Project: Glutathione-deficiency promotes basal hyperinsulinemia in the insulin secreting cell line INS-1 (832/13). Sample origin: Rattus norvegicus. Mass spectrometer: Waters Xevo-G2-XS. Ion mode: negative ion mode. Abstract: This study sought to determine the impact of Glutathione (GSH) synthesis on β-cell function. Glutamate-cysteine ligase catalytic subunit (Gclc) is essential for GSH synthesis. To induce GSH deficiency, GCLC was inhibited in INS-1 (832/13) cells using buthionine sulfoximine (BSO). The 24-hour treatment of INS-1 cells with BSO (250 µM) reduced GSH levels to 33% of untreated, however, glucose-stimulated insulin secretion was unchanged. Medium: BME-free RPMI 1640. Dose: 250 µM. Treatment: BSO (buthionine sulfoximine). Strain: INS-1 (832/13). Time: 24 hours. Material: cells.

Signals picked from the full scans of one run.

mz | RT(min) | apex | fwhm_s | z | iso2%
79.956 | 7.16 | 5.4e3 | 10 | - | -
622.293 | 7.16 | 5.4e3 | 3 | - | -
239.176 | 7.16 | 6.2e4 | 2 | - | -
240.895 | 7.16 | 3.7e4 | 7 | - | -
239.901 | 7.16 | 1.4e4 | 2 | - | -
478.789 | 7.16 | 5.0e3 | 2 | - | -
174.946 | 7.17 | 7.6e4 | 17 | - | -
220.882 | 7.17 | 1.1e4 | 2 | - | -
338.915 | 7.17 | 9.9e3 | 9 | - | -
436.806 | 7.17 | 9.8e3 | 8 | - | -
454.813 | 7.17 | 4.9e3 | 8 | - | -
198.917 | 7.17 | 2.4e4 | 6 | - | -
216.928 | 7.17 | 2.1e4 | 7 | - | -
232.925 | 7.17 | 1.5e4 | 3 | - | -
259.020 | 7.17 | 1.5e4 | 3 | 1 | -
237.901 | 7.17 | 9.1e3 | 7 | - | -
316.870 | 7.18 | 7.6e4 | 3 | - | -
254.914 | 7.18 | 7.4e4 | 8 | - | -
298.859 | 7.18 | 5.8e4 | 3 | 1 | 6
280.849 | 7.18 | 4.2e4 | 3 | - | -
474.812 | 7.18 | 1.7e4 | 3 | 1 | 13
415.051 | 7.18 | 1.6e4 | 2 | - | -
336.874 | 7.18 | 1.6e4 | 3 | - | -
376.836 | 7.18 | 1.5e4 | 4 | - | -
418.881 | 7.18 | 1.4e4 | 3 | - | -
634.745 | 7.18 | 1.3e4 | 2 | 1 | 14
394.845 | 7.18 | 1.3e4 | 6 | 1 | -
554.778 | 7.18 | 1.2e4 | 3 | 1 | -
218.890 | 7.18 | 7.7e3 | 5 | - | -
426.816 | 7.18 | 7.7e3 | 2 | - | -
652.755 | 7.18 | 6.3e3 | 2 | - | -
358.826 | 7.18 | 6.0e3 | 3 | - | -
259.024 | 7.18 | 1.6e4 | 3 | 1 | -
156.935 | 7.18 | 8.7e3 | 16 | - | -
279.947 | 7.18 | 5.7e3 | 3 | - | -
239.173 | 7.19 | 5.5e4 | 6 | - | -
322.045 | 7.19 | 5.3e4 | 2 | - | -
177.176 | 7.19 | 2.2e4 | 3 | - | -
509.986 | 7.19 | 2.1e4 | 2 | 1 | 7
527.904 | 7.19 | 2.0e4 | 2 | - | -
613.392 | 7.19 | 7.3e3 | 2 | - | -
279.950 | 7.19 | 5.3e3 | 4 | - | -
569.860 | 7.19 | 4.8e3 | 3 | - | -
401.013 | 7.19 | 8.2e4 | 2 | 1 | -
210.027 | 7.19 | 5.6e4 | 2 | - | -
388.064 | 7.19 | 5.6e4 | 3 | 1 | 3
260.939 | 7.19 | 5.2e4 | 3 | - | -
290.085 | 7.19 | 3.0e4 | 3 | - | -
256.903 | 7.19 | 3.0e4 | 2 | - | -
318.859 | 7.19 | 2.6e4 | 2 | - | -
307.150 | 7.19 | 2.0e4 | 5 | - | -
192.016 | 7.19 | 1.8e4 | 2 | 1 | -
370.051 | 7.19 | 1.7e4 | 2 | 1 | -
367.971 | 7.19 | 1.6e4 | 3 | - | -
329.987 | 7.19 | 1.2e4 | 3 | - | -
112.050 | 7.19 | 1.2e4 | 2 | - | -
331.950 | 7.19 | 8.7e3 | 2 | - | -
482.959 | 7.19 | 8.5e3 | 3 | - | -
447.937 | 7.19 | 8.4e3 | 3 | 1 | 14
505.987 | 7.19 | 7.8e3 | 6 | 1 | -
349.963 | 7.19 | 7.1e3 | 3 | - | -
271.984 | 7.19 | 6.8e3 | 2 | - | -
421.064 | 7.19 | 6.2e3 | 1 | - | -
273.073 | 7.19 | 5.2e3 | 3 | - | -
290.089 | 7.20 | 2.9e4 | 3 | - | -
347.032 | 7.21 | 3.7e4 | 5 | 1 | 6
335.158 | 7.22 | 5.3e4 | 3 | 1 | -
215.114 | 7.22 | 2.2e4 | 3 | 1 | -
433.133 | 7.22 | 2.2e4 | 3 | 1 | 5
540.054 | 7.22 | 1.3e4 | 3 | - | -
445.051 | 7.22 | 9.9e3 | 3 | - | -
170.045 | 7.23 | 1.6e4 | 3 | 1 | -
415.990 | 7.23 | 9.7e3 | 4 | 1 | -
430.020 | 7.23 | 8.9e3 | 3 | 1 | -
188.055 | 7.23 | 6.4e4 | 3 | 1 | -
264.110 | 7.23 | 2.1e4 | 2 | - | -
331.897 | 7.23 | 8.8e3 | 5 | - | -
144.065 | 7.23 | 6.5e3 | 3 | - | -
603.073 | 7.24 | 9.0e3 | 4 | - | -
225.006 | 7.24 | 1.5e4 | 2 | 1 | 6
380.015 | 7.24 | 1.1e4 | 6 | - | -
621.085 | 7.24 | 1.1e4 | 3 | - | -
248.970 | 7.24 | 1.0e4 | 9 | - | -
317.056 | 7.25 | 1.6e4 | 2 | 1 | 8
420.197 | 7.25 | 7.0e3 | 3 | - | -
365.119 | 7.26 | 8.7e3 | 3 | 1 | -
268.900 | 7.26 | 7.5e4 | 3 | - | -
566.050 | 7.27 | 4.8e4 | 5 | 1 | -
565.286 | 7.27 | 1.1e4 | 5 | - | -
325.034 | 7.27 | 3.3e4 | 2 | 1 | 7
622.077 | 7.27 | 5.1e3 | 4 | 1 | -
317.098 | 7.28 | 6.3e3 | 2 | - | -
293.134 | 7.28 | 1.0e4 | 5 | - | -
196.894 | 7.28 | 8.0e3 | 13 | - | -
420.010 | 7.28 | 5.3e3 | 7 | - | -
452.035 | 7.29 | 1.5e4 | 4 | 1 | -
796.055 | 7.29 | 5.1e3 | 3 | 3 | -
173.092 | 7.29 | 4.9e3 | 4 | - | -
1194.591 | 7.29 | 2.0e4 | 3 | 2 | -
585.065 | 7.29 | 7.6e3 | 8 | 1 | -
